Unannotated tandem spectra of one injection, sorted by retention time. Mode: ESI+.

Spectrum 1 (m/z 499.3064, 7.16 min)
120.083 ... 8; 134.069 ... 10; 145.102 ... 10; 147.106 ... 8; 154.076 ... 8; 163.103 ... 8; 199.085 ... 11; 206.094 ... 8; 219.963 ... 8; 226.957 ... 9; 236.103 ... 10; 269.110 ... 9; 273.200 ... 9; 283.161 ... 8; 315.156 ... 25; 326.188 ... 8; 348.996 ... 9; 367.209 ... 8; 383.221 ... 14; 385.228 ... 9; 395.266 ... 8; 397.267 ... 8; 400.238 ... 11; 402.257 ... 8; 412.262 ... 10; 413.266 ... 10; 430.271 ... 10; 436.274 ... 8; 442.742 ... 9; 465.301 ... 12; 466.313 ... 9; 467.308 ... 11; 471.975 ... 11; 497.269 ... 11; 497.318 ... 24; 499.303 ... 100

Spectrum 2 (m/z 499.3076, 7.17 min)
170.117 ... 9; 183.085 ... 10; 189.161 ... 8; 221.073 ... 8; 239.002 ... 7; 248.171 ... 7; 259.138 ... 9; 270.178 ... 8; 315.156 ... 14; 316.157 ... 11; 335.186 ... 7; 336.218 ... 7; 338.707 ... 10; 341.172 ... 8; 341.203 ... 8; 343.180 ... 8; 352.209 ... 8; 355.186 ... 9; 357.228 ... 15; 359.032 ... 8; 360.214 ... 11; 416.211 ... 9; 421.294 ... 8; 431.284 ... 14; 437.244 ... 11; 440.700 ... 9; 453.290 ... 11; 456.372 ... 8; 457.240 ... 8; 466.291 ... 8; 479.305 ... 8; 480.301 ... 11; 481.299 ... 13; 497.268 ... 15; 497.306 ... 25; 499.301 ... 100

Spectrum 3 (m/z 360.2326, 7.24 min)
119.089 ... 4; 121.071 ... 4; 123.079 ... 4; 135.078 ... 13; 149.057 ... 4; 151.036 ... 6; 152.035 ... 4; 155.116 ... 4; 157.103 ... 4; 159.035 ... 4; 171.120 ... 4; 195.149 ... 4; 233.156 ... 7; 234.158 ... 44; 235.131 ... 26; 236.170 ... 4; 249.121 ... 4; 251.163 ... 7; 257.105 ... 4; 261.145 ... 4; 261.193 ... 4; 263.124 ... 4; 274.151 ... 5; 275.161 ... 12; 278.865 ... 5; 282.794 ... 4; 295.251 ... 4; 305.221 ... 4; 317.212 ... 4; 321.158 ... 5; 343.258 ... 7; 345.237 ... 8; 349.741 ... 5; 358.214 ... 63; 358.313 ... 4; 360.230 ... 100

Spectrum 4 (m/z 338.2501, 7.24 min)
96.044 ... 6; 105.069 ... 11; 106.075 ... 7; 106.938 ... 5; 122.057 ... 5; 122.107 ... 6; 131.086 ... 6; 132.001 ... 6; 136.077 ... 5; 148.088 ... 7; 158.130 ... 9; 161.180 ... 6; 179.071 ... 6; 187.134 ... 6; 195.104 ... 7; 200.109 ... 19; 203.181 ... 7; 204.178 ... 6; 213.000 ... 6; 214.122 ... 8; 214.149 ... 6; 215.121 ... 6; 227.123 ... 8; 229.122 ... 8; 241.117 ... 7; 243.137 ... 7; 249.182 ... 6; 285.229 ... 6; 296.213 ... 8; 297.152 ... 7; 303.083 ... 5; 307.663 ... 6; 330.799 ... 7; 332.321 ... 6; 336.233 ... 32; 338.247 ... 100

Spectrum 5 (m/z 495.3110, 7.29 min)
123.081 ... 2; 171.126 ... 3; 177.049 ... 2; 214.149 ... 3; 229.203 ... 2; 287.256 ... 3; 315.154 ... 6; 338.023 ... 3; 341.180 ... 3; 348.139 ... 3; 353.182 ... 2; 383.219 ... 3; 384.417 ... 2; 412.252 ... 3; 415.281 ... 3; 415.701 ... 2; 418.283 ... 4; 437.203 ... 2; 437.268 ... 16; 438.272 ... 4; 441.262 ... 3; 443.250 ... 3; 446.797 ... 3; 449.266 ... 3; 450.931 ... 3; 453.304 ... 5; 455.266 ... 3; 465.295 ... 4; 467.277 ... 8; 468.300 ... 2; 479.312 ... 3; 481.290 ... 11; 481.344 ... 3; 485.230 ... 2; 493.322 ... 6; 495.309 ... 100

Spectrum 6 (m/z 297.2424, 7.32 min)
133.064 ... 4; 133.094 ... 4; 135.119 ... 3; 147.111 ... 4; 166.053 ... 3; 169.160 ... 3; 183.134 ... 3; 185.155 ... 3; 191.105 ... 3; 205.152 ... 3; 211.206 ... 3; 219.182 ... 3; 235.245 ... 4; 236.018 ... 3; 236.248 ... 4; 245.090 ... 4; 246.247 ... 5; 249.182 ... 7; 255.127 ... 3; 256.142 ... 3; 256.260 ... 3; 257.169 ... 4; 265.184 ... 4; 267.174 ... 4; 279.240 ... 3; 281.251 ... 3; 295.166 ... 3; 295.286 ... 4; 297.242 ... 100

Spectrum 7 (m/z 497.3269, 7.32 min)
121.073 ... 4; 150.989 ... 3; 151.109 ... 3; 184.113 ... 3; 191.110 ... 3; 193.094 ... 4; 219.114 ... 3; 233.113 ... 3; 284.208 ... 3; 285.138 ... 5; 286.137 ... 4; 314.188 ... 3; 315.163 ... 5; 341.175 ... 4; 342.178 ... 4; 375.294 ... 3; 384.241 ... 4; 386.257 ... 3; 395.267 ... 5; 413.277 ... 3; 419.249 ... 4; 437.264 ... 36; 438.270 ... 14; 439.280 ... 3; 441.132 ... 4; 441.258 ... 5; 459.305 ... 4; 467.275 ... 4; 478.306 ... 4; 481.295 ... 6; 482.291 ... 5; 494.299 ... 3; 494.332 ... 4; 495.134 ... 4; 495.308 ... 100; 495.576 ... 5

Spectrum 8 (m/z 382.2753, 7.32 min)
109.101 ... 3; 123.114 ... 4; 135.081 ... 4; 145.095 ... 4; 157.098 ... 4; 163.109 ... 4; 169.163 ... 3; 178.227 ... 4; 183.115 ... 4; 186.138 ... 3; 197.097 ... 4; 215.091 ... 4; 224.154 ... 4; 225.061 ... 4; 245.230 ... 5; 257.118 ... 4; 262.265 ... 3; 263.175 ... 4; 265.194 ... 4; 267.018 ... 5; 269.146 ... 4; 269.189 ... 4; 289.253 ... 4; 317.207 ... 4; 317.245 ... 4; 321.234 ... 4; 324.227 ... 3; 329.674 ... 5; 337.698 ... 5; 341.216 ... 4; 342.223 ... 4; 356.695 ... 5; 363.269 ... 8; 363.334 ... 4; 368.210 ... 5; 382.273 ... 100

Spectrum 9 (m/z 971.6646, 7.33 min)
153.075 ... 3; 162.066 ... 4; 175.119 ... 4; 188.170 ... 4; 226.950 ... 4; 247.764 ... 3; 269.202 ... 4; 285.148 ... 4; 299.168 ... 5; 315.154 ... 5; 367.228 ... 5; 372.169 ... 4; 402.142 ... 4; 419.251 ... 4; 420.258 ... 4; 423.327 ... 4; 433.283 ... 4; 437.267 ... 100; 437.326 ... 5; 438.268 ... 31; 439.273 ... 9; 467.265 ... 7; 479.319 ... 5; 480.316 ... 10; 481.286 ... 6; 495.307 ... 52; 496.084 ... 4; 496.312 ... 18; 497.324 ... 79; 498.325 ... 20; 499.302 ... 32; 500.307 ... 11; 515.333 ... 8; 601.332 ... 5; 745.204 ... 4; 971.656 ... 36

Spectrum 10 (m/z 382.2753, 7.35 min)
95.087 ... 3; 107.051 ... 4; 111.033 ... 3; 114.094 ... 4; 119.078 ... 5; 127.092 ... 5; 133.075 ... 4; 139.112 ... 4; 145.097 ... 5; 155.086 ... 4; 156.096 ... 5; 157.098 ... 3; 163.139 ... 4; 177.054 ... 4; 186.095 ... 4; 197.130 ... 4; 213.162 ... 4; 225.126 ... 4; 227.137 ... 3; 228.089 ... 3; 234.159 ... 4; 237.174 ... 5; 264.186 ... 3; 267.099 ... 6; 293.243 ... 5; 299.204 ... 4; 312.215 ... 4; 312.245 ... 4; 320.249 ... 3; 325.254 ... 3; 341.215 ... 4; 351.276 ... 4; 363.270 ... 4; 364.286 ... 3; 380.278 ... 7; 382.273 ... 100

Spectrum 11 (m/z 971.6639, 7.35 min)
145.064 ... 5; 149.029 ... 5; 167.108 ... 5; 172.134 ... 4; 200.101 ... 4; 247.191 ... 4; 263.062 ... 6; 285.143 ... 6; 296.213 ... 4; 304.164 ... 5; 325.173 ... 10; 352.153 ... 5; 353.207 ... 5; 412.273 ... 6; 413.908 ... 5; 437.265 ... 100; 438.270 ... 22; 439.269 ... 7; 442.780 ... 4; 461.219 ... 4; 477.344 ... 5; 494.369 ... 4; 495.306 ... 24; 496.312 ... 16; 497.324 ... 76; 498.324 ... 28; 499.311 ... 10; 500.312 ... 6; 501.287 ... 4; 515.336 ... 13; 526.840 ... 5; 637.396 ... 5; 810.404 ... 4; 912.625 ... 4; 968.501 ... 5; 971.659 ... 40

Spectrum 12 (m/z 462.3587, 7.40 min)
97.069 ... 8; 103.057 ... 8; 103.984 ... 7; 105.063 ... 7; 107.088 ... 8; 133.101 ... 7; 135.036 ... 7; 135.115 ... 7; 157.103 ... 7; 164.142 ... 7; 165.159 ... 7; 169.103 ... 8; 170.111 ... 7; 173.101 ... 15; 184.142 ... 11; 189.060 ... 7; 193.080 ... 7; 201.169 ... 13; 206.037 ... 7; 230.123 ... 7; 237.043 ... 7; 238.135 ... 7; 241.170 ... 7; 246.165 ... 7; 297.241 ... 10; 309.218 ... 7; 309.257 ... 8; 332.190 ... 8; 369.119 ... 7; 369.241 ... 7; 399.293 ... 11; 432.279 ... 8; 443.305 ... 14; 459.343 ... 12; 460.345 ... 24; 462.354 ... 100

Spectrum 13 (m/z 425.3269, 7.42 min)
113.025 ... 3; 145.069 ... 2; 211.148 ... 3; 227.125 ... 3; 231.171 ... 3; 236.121 ... 2; 247.172 ... 3; 253.140 ... 4; 253.178 ... 3; 281.219 ... 4; 282.217 ... 4; 297.206 ... 3; 311.220 ... 3; 322.208 ... 4; 323.218 ... 21; 324.223 ... 7; 337.204 ... 3; 337.242 ... 3; 345.246 ... 5; 347.257 ... 3; 349.177 ... 5; 351.244 ... 3; 355.230 ... 4; 363.268 ... 11; 365.267 ... 3; 367.212 ... 3; 390.334 ... 3; 391.327 ... 3; 397.275 ... 3; 405.304 ... 3; 407.310 ... 12; 407.316 ... 5; 408.316 ... 4; 423.328 ... 6; 423.361 ... 8; 425.322 ... 100

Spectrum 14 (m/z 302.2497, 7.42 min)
97.858 ... 8; 110.061 ... 8; 111.064 ... 6; 119.089 ... 9; 121.101 ... 8; 122.975 ... 6; 123.114 ... 7; 124.077 ... 7; 124.121 ... 6; 126.078 ... 6; 132.083 ... 7; 136.074 ... 6; 147.080 ... 7; 150.137 ... 6; 154.123 ... 8; 154.141 ... 6; 163.076 ... 8; 166.123 ... 25; 167.124 ... 16; 168.146 ... 6; 169.103 ... 6; 170.013 ... 7; 180.137 ... 14; 183.131 ... 7; 191.171 ... 6; 205.121 ... 7; 209.030 ... 7; 227.086 ... 7; 232.170 ... 8; 234.183 ... 8; 237.822 ... 8; 246.242 ... 8; 256.212 ... 6; 261.154 ... 6; 261.189 ... 6; 302.246 ... 100

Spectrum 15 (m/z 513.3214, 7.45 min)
139.121 ... 8; 143.074 ... 8; 148.013 ... 8; 163.071 ... 8; 230.132 ... 8; 239.109 ... 7; 239.174 ... 9; 274.130 ... 9; 296.165 ... 14; 301.086 ... 10; 303.124 ... 8; 327.199 ... 8; 329.172 ... 55; 330.178 ... 16; 345.166 ... 8; 354.177 ... 8; 355.188 ... 17; 356.203 ... 8; 357.721 ... 8; 359.229 ... 8; 369.220 ... 12; 397.235 ... 12; 398.230 ... 13; 411.255 ... 11; 412.274 ... 9; 426.268 ... 13; 428.226 ... 9; 437.265 ... 9; 447.327 ... 9; 450.371 ... 8; 458.326 ... 9; 466.290 ... 7; 479.791 ... 8; 497.352 ... 10; 511.309 ... 17; 513.318 ... 100

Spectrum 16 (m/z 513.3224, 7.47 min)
143.026 ... 6; 157.105 ... 6; 161.056 ... 6; 172.114 ... 6; 197.133 ... 7; 238.070 ... 6; 251.124 ... 7; 255.063 ... 7; 273.151 ... 7; 298.189 ... 6; 311.241 ... 8; 312.940 ... 6; 315.164 ... 6; 320.181 ... 7; 329.173 ... 20; 330.184 ... 9; 336.221 ... 6; 337.061 ... 6; 338.158 ... 8; 340.226 ... 6; 342.174 ... 8; 355.186 ... 8; 367.223 ... 6; 369.207 ... 15; 411.249 ... 16; 412.250 ... 11; 425.316 ... 7; 426.277 ... 7; 433.279 ... 14; 449.304 ... 6; 471.215 ... 6; 472.274 ... 6; 499.280 ... 6; 500.767 ... 6; 511.288 ... 12; 513.317 ... 100

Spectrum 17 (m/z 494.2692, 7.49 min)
119.017 ... 7; 123.119 ... 4; 135.080 ... 5; 148.076 ... 5; 159.113 ... 6; 161.135 ... 5; 183.061 ... 4; 205.189 ... 5; 213.159 ... 4; 221.080 ... 4; 252.900 ... 5; 267.324 ... 6; 277.182 ... 5; 278.211 ... 9; 279.224 ... 6; 285.148 ... 5; 303.093 ... 4; 305.241 ... 4; 307.258 ... 5; 361.235 ... 4; 387.251 ... 5; 393.231 ... 4; 408.340 ... 5; 422.288 ... 5; 423.241 ... 5; 426.250 ... 4; 435.286 ... 5; 437.265 ... 8; 453.262 ... 13; 462.233 ... 5; 473.205 ... 6; 475.389 ... 5; 479.290 ... 5; 492.239 ... 6; 492.314 ... 6; 494.263 ... 100

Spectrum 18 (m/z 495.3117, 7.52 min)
95.090 ... 5; 97.067 ... 3; 119.084 ... 4; 151.004 ... 4; 151.072 ... 3; 177.171 ... 3; 181.095 ... 4; 184.064 ... 4; 186.989 ... 4; 219.129 ... 4; 226.948 ... 5; 235.110 ... 4; 240.157 ... 4; 255.177 ... 4; 283.135 ... 3; 287.063 ... 3; 319.149 ... 6; 362.924 ... 3; 383.225 ... 3; 401.212 ... 4; 411.249 ... 3; 413.269 ... 4; 413.301 ... 4; 419.731 ... 3; 437.262 ... 7; 438.231 ... 4; 441.311 ... 3; 450.275 ... 4; 453.257 ... 7; 480.367 ... 3; 492.343 ... 4; 493.301 ... 8; 493.333 ... 5; 493.345 ... 5; 493.404 ... 4; 495.307 ... 100

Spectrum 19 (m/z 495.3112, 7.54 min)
107.049 ... 3; 129.056 ... 3; 134.025 ... 3; 226.956 ... 3; 228.150 ... 5; 249.166 ... 3; 257.248 ... 3; 260.123 ... 5; 269.155 ... 3; 326.160 ... 3; 331.230 ... 3; 342.059 ... 5; 345.252 ... 3; 352.195 ... 3; 358.724 ... 3; 363.205 ... 3; 397.295 ... 3; 413.379 ... 3; 416.285 ... 3; 423.246 ... 4; 425.316 ... 4; 438.270 ... 3; 450.292 ... 4; 474.333 ... 4; 475.290 ... 4; 475.429 ... 3; 476.319 ... 3; 479.305 ... 5; 479.800 ... 3; 482.852 ... 4; 492.164 ... 3; 493.163 ... 3; 493.203 ... 5; 493.299 ... 3; 493.330 ... 3; 495.308 ... 100

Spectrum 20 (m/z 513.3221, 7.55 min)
105.071 ... 7; 125.110 ... 7; 139.042 ... 7; 240.145 ... 7; 247.144 ... 10; 249.085 ... 8; 253.137 ... 8; 256.167 ... 7; 270.176 ... 9; 307.241 ... 7; 313.179 ... 9; 329.172 ... 36; 347.693 ... 8; 353.178 ... 9; 355.188 ... 8; 360.162 ... 8; 370.233 ... 8; 379.225 ... 8; 397.239 ... 11; 417.366 ... 8; 418.298 ... 7; 425.160 ... 8; 431.268 ... 8; 433.308 ... 8; 445.284 ... 7; 455.278 ... 9; 455.327 ... 8; 481.290 ... 7; 482.291 ... 11; 483.298 ... 11; 492.124 ... 8; 495.311 ... 20; 496.301 ... 10; 497.317 ... 7; 511.304 ... 23; 513.322 ... 100

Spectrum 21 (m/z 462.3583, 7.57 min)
96.093 ... 4; 122.103 ... 3; 128.111 ... 4; 156.101 ... 3; 192.185 ... 4; 199.162 ... 4; 200.118 ... 3; 229.158 ... 4; 242.105 ... 3; 243.153 ... 4; 245.109 ... 4; 265.191 ... 3; 272.172 ... 4; 277.186 ... 4; 295.235 ... 3; 296.680 ... 3; 315.244 ... 3; 316.259 ... 3; 321.170 ... 4; 333.164 ... 3; 363.237 ... 3; 365.203 ... 4; 383.739 ... 3; 399.299 ... 3; 405.731 ... 4; 410.310 ... 3; 419.298 ... 4; 422.285 ... 5; 439.323 ... 6; 444.355 ... 5; 447.293 ... 4; 459.296 ... 4; 459.348 ... 7; 460.257 ... 10; 460.339 ... 100; 462.355 ... 74

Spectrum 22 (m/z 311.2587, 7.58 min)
97.102 ... 8; 101.082 ... 7; 107.082 ... 5; 109.058 ... 6; 111.041 ... 7; 126.125 ... 6; 133.103 ... 7; 158.967 ... 6; 161.138 ... 6; 179.068 ... 6; 179.186 ... 7; 181.112 ... 9; 203.114 ... 5; 204.927 ... 5; 232.284 ... 6; 235.135 ... 7; 237.126 ... 7; 243.184 ... 6; 247.235 ... 6; 249.255 ... 7; 257.150 ... 8; 257.236 ... 6; 263.201 ... 10; 273.261 ... 6; 274.156 ... 7; 280.290 ... 6; 291.266 ... 10; 292.269 ... 6; 293.275 ... 6; 296.284 ... 6; 296.313 ... 8; 309.130 ... 14; 309.167 ... 7; 309.235 ... 6; 311.256 ... 100

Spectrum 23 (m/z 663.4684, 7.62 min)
139.117 ... 8; 145.960 ... 7; 165.909 ... 8; 171.120 ... 8; 191.105 ... 8; 201.127 ... 7; 223.120 ... 8; 226.955 ... 10; 253.188 ... 7; 274.148 ... 8; 279.909 ... 8; 308.757 ... 7; 310.161 ... 8; 311.255 ... 28; 311.319 ... 9; 312.257 ... 7; 316.158 ... 10; 324.146 ... 7; 327.223 ... 19; 328.228 ... 7; 345.178 ... 7; 345.231 ... 17; 360.229 ... 8; 373.228 ... 18; 376.317 ... 100; 377.319 ... 25; 378.218 ... 7; 415.303 ... 9; 489.294 ... 10; 526.165 ... 8; 542.154 ... 7; 570.206 ... 9; 615.371 ... 7; 643.441 ... 7; 661.373 ... 8; 663.461 ... 60

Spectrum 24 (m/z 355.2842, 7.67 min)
145.097 ... 3; 147.121 ... 2; 159.115 ... 3; 173.105 ... 2; 173.133 ... 3; 197.150 ... 2; 237.162 ... 3; 244.934 ... 2; 252.194 ... 2; 255.111 ... 4; 260.065 ... 2; 266.251 ... 2; 271.194 ... 2; 273.180 ... 3; 277.109 ... 2; 280.175 ... 3; 285.178 ... 2; 286.127 ... 2; 293.063 ... 3; 307.150 ... 2; 314.297 ... 2; 323.155 ... 3; 323.308 ... 2; 331.304 ... 4; 336.251 ... 2; 353.187 ... 3; 353.263 ... 20; 353.318 ... 4; 355.282 ... 100

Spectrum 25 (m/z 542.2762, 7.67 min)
135.048 ... 5; 201.107 ... 7; 205.121 ... 31; 206.121 ... 5; 229.140 ... 6; 241.120 ... 6; 245.116 ... 14; 273.947 ... 5; 274.234 ... 5; 278.124 ... 5; 283.202 ... 5; 306.178 ... 5; 320.135 ... 5; 335.725 ... 5; 336.138 ... 5; 345.206 ... 7; 346.201 ... 5; 359.191 ... 8; 365.164 ... 5; 373.199 ... 18; 374.202 ... 12; 375.151 ... 7; 375.193 ... 6; 389.176 ... 5; 391.240 ... 5; 394.005 ... 6; 459.315 ... 5; 480.353 ... 6; 487.521 ... 7; 497.285 ... 6; 508.008 ... 5; 521.241 ... 5; 525.179 ... 5; 539.395 ... 5; 540.258 ... 6; 542.271 ... 100

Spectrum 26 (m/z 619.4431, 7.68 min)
121.107 ... 10; 128.059 ... 7; 151.075 ... 10; 167.892 ... 8; 191.143 ... 8; 195.101 ... 8; 211.015 ... 8; 216.142 ... 8; 288.924 ... 8; 299.121 ... 8; 314.074 ... 8; 325.104 ... 7; 328.205 ... 8; 335.252 ... 8; 341.210 ... 8; 346.225 ... 8; 357.217 ... 9; 368.190 ... 7; 387.130 ... 7; 406.203 ... 8; 433.138 ... 8; 440.275 ... 7; 467.206 ... 8; 470.222 ... 8; 471.133 ... 10; 481.283 ... 8; 497.281 ... 7; 545.323 ... 9; 567.263 ... 8; 575.398 ... 7; 579.219 ... 9; 606.383 ... 8; 615.376 ... 8; 616.304 ... 8; 617.381 ... 15; 619.437 ... 100

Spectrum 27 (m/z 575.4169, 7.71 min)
129.065 ... 7; 133.101 ... 6; 194.132 ... 8; 194.152 ... 7; 217.074 ... 10; 220.935 ... 8; 238.147 ... 7; 248.133 ... 7; 273.105 ... 8; 281.136 ... 8; 294.072 ... 7; 351.145 ... 6; 352.953 ... 6; 355.277 ... 6; 359.173 ... 8; 364.233 ... 8; 373.195 ... 9; 377.208 ... 8; 465.341 ... 6; 466.339 ... 10; 467.317 ... 10; 470.295 ... 7; 473.655 ... 6; 483.293 ... 7; 490.284 ... 6; 525.279 ... 6; 527.375 ... 7; 533.347 ... 6; 535.289 ... 6; 547.324 ... 9; 560.731 ... 7; 573.237 ... 6; 573.318 ... 13; 573.406 ... 12; 573.552 ... 7; 575.414 ... 100

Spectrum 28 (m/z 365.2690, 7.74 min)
58.983 ... 8; 117.069 ... 8; 128.117 ... 7; 139.035 ... 41; 163.104 ... 8; 177.125 ... 65; 179.184 ... 9; 194.126 ... 34; 195.029 ... 8; 195.135 ... 11; 223.131 ... 12; 235.130 ... 14; 245.177 ... 7; 251.159 ... 8; 252.188 ... 7; 262.188 ... 7; 263.162 ... 20; 264.160 ... 7; 289.141 ... 7; 289.252 ... 80; 289.765 ... 8; 290.257 ... 10; 295.101 ... 9; 299.194 ... 7; 313.191 ... 7; 324.231 ... 13; 325.237 ... 7; 333.274 ... 10; 342.233 ... 11; 347.252 ... 18; 348.707 ... 7; 349.269 ... 9; 363.192 ... 10; 363.249 ... 10; 363.276 ... 18; 365.266 ... 100

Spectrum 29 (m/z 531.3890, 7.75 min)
90.979 ... 7; 130.073 ... 9; 154.121 ... 8; 157.105 ... 7; 159.077 ... 8; 174.092 ... 8; 183.045 ... 10; 189.091 ... 8; 213.174 ... 7; 222.907 ... 7; 225.162 ... 8; 227.161 ... 13; 233.219 ... 7; 285.107 ... 7; 308.358 ... 8; 311.944 ... 9; 316.113 ... 8; 325.247 ... 8; 344.147 ... 8; 347.263 ... 7; 349.227 ... 8; 367.167 ... 7; 391.295 ... 10; 424.286 ... 8; 451.280 ... 8; 470.243 ... 11; 472.238 ... 12; 482.812 ... 9; 485.295 ... 8; 494.272 ... 8; 505.199 ... 8; 510.368 ... 8; 513.202 ... 9; 528.276 ... 7; 529.255 ... 8; 531.385 ... 100

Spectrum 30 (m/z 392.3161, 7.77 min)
120.162 ... 5; 123.065 ... 4; 137.126 ... 5; 145.066 ... 5; 151.096 ... 7; 178.122 ... 8; 191.143 ... 5; 192.131 ... 9; 220.168 ... 5; 221.172 ... 32; 222.181 ... 12; 236.161 ... 11; 247.154 ... 5; 248.190 ... 5; 249.205 ... 5; 250.178 ... 13; 250.212 ... 5; 251.179 ... 6; 259.064 ... 5; 276.198 ... 5; 278.218 ... 5; 286.143 ... 4; 290.205 ... 17; 291.204 ... 7; 299.724 ... 5; 312.260 ... 4; 331.269 ... 5; 356.104 ... 5; 373.274 ... 6; 374.303 ... 18; 375.304 ... 11; 377.306 ... 5; 389.288 ... 5; 390.226 ... 9; 390.264 ... 8; 392.311 ... 100

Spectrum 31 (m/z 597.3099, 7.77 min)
129.072 ... 5; 139.107 ... 6; 155.083 ... 5; 159.117 ... 5; 163.104 ... 5; 179.137 ... 5; 186.154 ... 7; 200.850 ... 7; 202.079 ... 5; 226.960 ... 5; 245.049 ... 5; 249.050 ... 5; 253.115 ... 5; 259.061 ... 6; 301.118 ... 5; 303.166 ... 6; 308.148 ... 5; 311.255 ... 12; 392.318 ... 7; 415.233 ... 6; 465.250 ... 5; 471.197 ... 5; 502.514 ... 5; 510.258 ... 5; 511.270 ... 5; 524.021 ... 7; 524.275 ... 8; 525.174 ... 5; 531.382 ... 5; 532.398 ... 5; 563.340 ... 5; 566.287 ... 6; 569.253 ... 6; 595.291 ... 5; 595.362 ... 8; 597.306 ... 100

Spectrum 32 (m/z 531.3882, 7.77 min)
109.064 ... 7; 121.067 ... 7; 123.114 ... 13; 146.096 ... 7; 148.119 ... 8; 149.097 ... 8; 151.109 ... 8; 159.080 ... 7; 167.075 ... 8; 169.098 ... 9; 183.179 ... 8; 189.099 ... 9; 193.035 ... 7; 231.141 ... 8; 246.153 ... 9; 255.995 ... 8; 270.120 ... 8; 274.145 ... 9; 276.970 ... 7; 296.223 ... 7; 304.196 ... 7; 309.208 ... 7; 333.250 ... 9; 339.235 ... 8; 347.797 ... 7; 392.317 ... 7; 399.241 ... 7; 414.184 ... 7; 424.335 ... 8; 437.344 ... 7; 470.247 ... 12; 471.243 ... 8; 524.262 ... 9; 529.260 ... 10; 529.341 ... 7; 531.388 ... 100

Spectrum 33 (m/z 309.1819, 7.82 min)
84.928 ... 2; 95.086 ... 3; 107.071 ... 3; 109.099 ... 3; 111.079 ... 2; 135.120 ... 3; 136.102 ... 3; 137.138 ... 3; 143.083 ... 3; 149.019 ... 2; 151.072 ... 2; 165.125 ... 3; 167.000 ... 3; 187.150 ... 3; 203.065 ... 3; 223.168 ... 2; 228.131 ... 3; 229.075 ... 2; 229.121 ... 3; 230.126 ... 3; 245.117 ... 3; 248.232 ... 4; 260.135 ... 3; 266.214 ... 4; 269.139 ... 3; 275.200 ... 2; 291.265 ... 4; 294.195 ... 3; 294.288 ... 3; 299.166 ... 3; 299.190 ... 3; 306.177 ... 3; 307.154 ... 3; 307.204 ... 4; 307.264 ... 6; 309.179 ... 100

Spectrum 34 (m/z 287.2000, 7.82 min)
133.101 ... 14; 225.231 ... 14; 243.083 ... 15; 250.223 ... 18; 260.209 ... 15; 267.125 ... 17; 267.161 ... 18; 267.211 ... 18; 268.308 ... 18; 285.152 ... 20; 285.334 ... 21; 287.199 ... 100

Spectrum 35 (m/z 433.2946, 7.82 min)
107.042 ... 6; 140.069 ... 8; 149.141 ... 7; 151.106 ... 6; 159.118 ... 9; 173.099 ... 6; 185.010 ... 7; 189.164 ... 7; 198.039 ... 6; 199.060 ... 8; 209.119 ... 7; 221.119 ... 6; 265.192 ... 6; 267.216 ... 7; 282.137 ... 6; 284.211 ... 6; 291.230 ... 6; 293.151 ... 8; 300.261 ... 6; 302.210 ... 6; 312.204 ... 6; 319.220 ... 6; 321.153 ... 6; 332.114 ... 6; 337.273 ... 6; 341.181 ... 19; 344.257 ... 7; 356.256 ... 18; 359.193 ... 7; 360.195 ... 7; 377.328 ... 9; 413.344 ... 8; 414.337 ... 13; 431.277 ... 8; 431.319 ... 9; 433.292 ... 100

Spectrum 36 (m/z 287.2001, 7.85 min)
107.071 ... 7; 113.059 ... 7; 115.083 ... 8; 123.079 ... 7; 123.114 ... 8; 135.122 ... 7; 159.122 ... 9; 161.135 ... 8; 194.049 ... 7; 208.148 ... 7; 223.118 ... 8; 229.156 ... 6; 237.079 ... 7; 239.091 ... 6; 241.086 ... 9; 267.177 ... 7; 268.305 ... 7; 284.288 ... 7; 284.322 ... 7; 285.210 ... 5; 287.197 ... 100

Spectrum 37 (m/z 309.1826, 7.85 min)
138.132 ... 6; 149.134 ... 6; 189.047 ... 5; 189.162 ... 7; 193.190 ... 6; 209.154 ... 6; 213.078 ... 11; 221.083 ... 5; 249.135 ... 8; 259.129 ... 5; 263.204 ... 5; 265.211 ... 5; 273.256 ... 6; 275.270 ... 5; 288.295 ... 6; 293.290 ... 13; 300.179 ... 5; 302.169 ... 6; 307.223 ... 4; 307.264 ... 8; 309.181 ... 100

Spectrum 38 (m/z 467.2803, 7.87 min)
99.079 ... 7; 122.094 ... 7; 130.062 ... 8; 135.039 ... 8; 149.131 ... 7; 155.064 ... 8; 164.058 ... 9; 167.809 ... 8; 171.034 ... 7; 188.055 ... 10; 189.019 ... 7; 189.067 ... 10; 193.108 ... 9; 194.118 ... 8; 197.077 ... 8; 210.183 ... 10; 211.182 ... 7; 238.141 ... 7; 244.143 ... 10; 249.084 ... 7; 251.080 ... 8; 327.163 ... 8; 333.243 ... 7; 336.346 ... 10; 341.210 ... 19; 356.334 ... 7; 374.669 ... 7; 384.362 ... 9; 407.282 ... 7; 426.326 ... 7; 432.417 ... 7; 435.253 ... 10; 437.739 ... 7; 464.311 ... 10; 465.321 ... 16; 467.278 ... 100

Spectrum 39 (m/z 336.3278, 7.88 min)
73.096 ... 25; 91.051 ... 22; 97.108 ... 22; 111.085 ... 24; 119.099 ... 25; 128.104 ... 21; 137.096 ... 20; 142.943 ... 23; 152.103 ... 20; 153.110 ... 20; 155.084 ... 21; 168.984 ... 20; 189.166 ... 37; 210.223 ... 21; 214.073 ... 21; 219.218 ... 28; 231.208 ... 21; 235.199 ... 22; 235.247 ... 23; 251.137 ... 24; 252.125 ... 23; 254.246 ... 33; 263.159 ... 27; 271.177 ... 24; 278.283 ... 32; 285.181 ... 24; 288.231 ... 28; 289.242 ... 25; 301.290 ... 30; 319.301 ... 84; 319.352 ... 23; 320.308 ... 36; 332.128 ... 24; 334.159 ... 34; 334.275 ... 53; 336.326 ... 100

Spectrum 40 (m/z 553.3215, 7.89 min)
152.128 ... 2; 190.039 ... 2; 195.118 ... 2; 207.141 ... 1; 266.066 ... 2; 285.178 ... 2; 343.737 ... 2; 407.225 ... 3; 421.235 ... 3; 428.878 ... 2; 434.245 ... 2; 435.255 ... 5; 436.262 ... 2; 437.231 ... 4; 451.249 ... 3; 453.259 ... 2; 461.142 ... 2; 477.269 ... 2; 478.272 ... 2; 491.281 ... 2; 496.278 ... 2; 507.276 ... 4; 508.294 ... 2; 512.350 ... 2; 513.322 ... 2; 523.305 ... 7; 524.308 ... 4; 525.279 ... 6; 526.285 ... 6; 535.312 ... 7; 536.312 ... 2; 537.306 ... 3; 550.262 ... 2; 550.340 ... 2; 551.333 ... 2; 553.317 ... 100

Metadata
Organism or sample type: Cyanobacteria
Mass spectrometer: maXis
Preparation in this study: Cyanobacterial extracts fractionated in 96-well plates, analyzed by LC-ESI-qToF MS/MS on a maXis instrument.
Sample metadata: method: LC-ESI-qToF MS/MS, maXis
Dataset: Cyanobacteria
Repository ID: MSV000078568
